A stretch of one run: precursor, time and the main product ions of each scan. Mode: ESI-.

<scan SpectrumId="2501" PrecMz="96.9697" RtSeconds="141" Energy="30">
<m_z>78.9591 96.9694</m_z>
<h>90.6 100.0</h>
</scan>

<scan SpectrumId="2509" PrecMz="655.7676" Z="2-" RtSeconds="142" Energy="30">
<m_z>318.4658 404.1581 422.1691 423.1747 455.1947 455.6930 595.2311 767.2949 768.2915 797.3076 798.3167</m_z>
<h>18.0 43.2 100.0 22.6 20.9 28.3 36.0 54.8 22.8 67.3 25.7</h>
</scan>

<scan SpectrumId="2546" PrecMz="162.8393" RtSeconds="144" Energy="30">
<m_z>59.0139 73.0296 74.0329 91.0555 162.8392</m_z>
<h>0.8 1.1 0.7 0.9 100.0</h>
</scan>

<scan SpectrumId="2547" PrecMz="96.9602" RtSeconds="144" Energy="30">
<m_z>78.9591 96.9603</m_z>
<h>32.8 100.0</h>
</scan>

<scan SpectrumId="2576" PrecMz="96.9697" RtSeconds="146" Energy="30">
<m_z>78.9591 96.9695</m_z>
<h>88.2 100.0</h>
</scan>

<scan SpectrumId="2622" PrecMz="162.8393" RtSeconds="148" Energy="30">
<m_z>59.0138 73.0295 74.0327 91.0552 119.0502 162.8394</m_z>
<h>0.9 1.5 0.7 1.0 0.9 100.0</h>
</scan>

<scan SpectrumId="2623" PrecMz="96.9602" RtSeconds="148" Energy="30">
<m_z>78.9591 96.9603</m_z>
<h>31.0 100.0</h>
</scan>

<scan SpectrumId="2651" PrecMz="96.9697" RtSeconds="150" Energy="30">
<m_z>78.9591 96.9695</m_z>
<h>87.5 100.0</h>
</scan>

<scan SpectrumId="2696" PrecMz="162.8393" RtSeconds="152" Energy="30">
<m_z>59.0138 73.0296 74.0330 91.0553 162.8392</m_z>
<h>0.7 1.0 0.8 0.9 100.0</h>
</scan>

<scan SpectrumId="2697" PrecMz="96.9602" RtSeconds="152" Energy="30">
<m_z>78.9591 96.9603</m_z>
<h>33.9 100.0</h>
</scan>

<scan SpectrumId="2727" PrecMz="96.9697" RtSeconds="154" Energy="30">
<m_z>78.9590 96.9696</m_z>
<h>99.9 100.0</h>
</scan>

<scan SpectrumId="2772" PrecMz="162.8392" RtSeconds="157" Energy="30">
<m_z>59.0138 73.0295 74.0331 91.0554 119.0504 162.8392</m_z>
<h>0.6 0.9 0.6 1.0 0.5 100.0</h>
</scan>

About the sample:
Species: Lacticaseibacillus casei
Instrument: Thermo Orbitrap Exploris 120
Dose: 1.5 mM
Material: bacterial cells
Genotype: evolved strain
Treatment: hydrogen peroxide oxidative stress
Method: negative ion mode, reversed phase
Medium: MRS
Time: 2 hours
Title: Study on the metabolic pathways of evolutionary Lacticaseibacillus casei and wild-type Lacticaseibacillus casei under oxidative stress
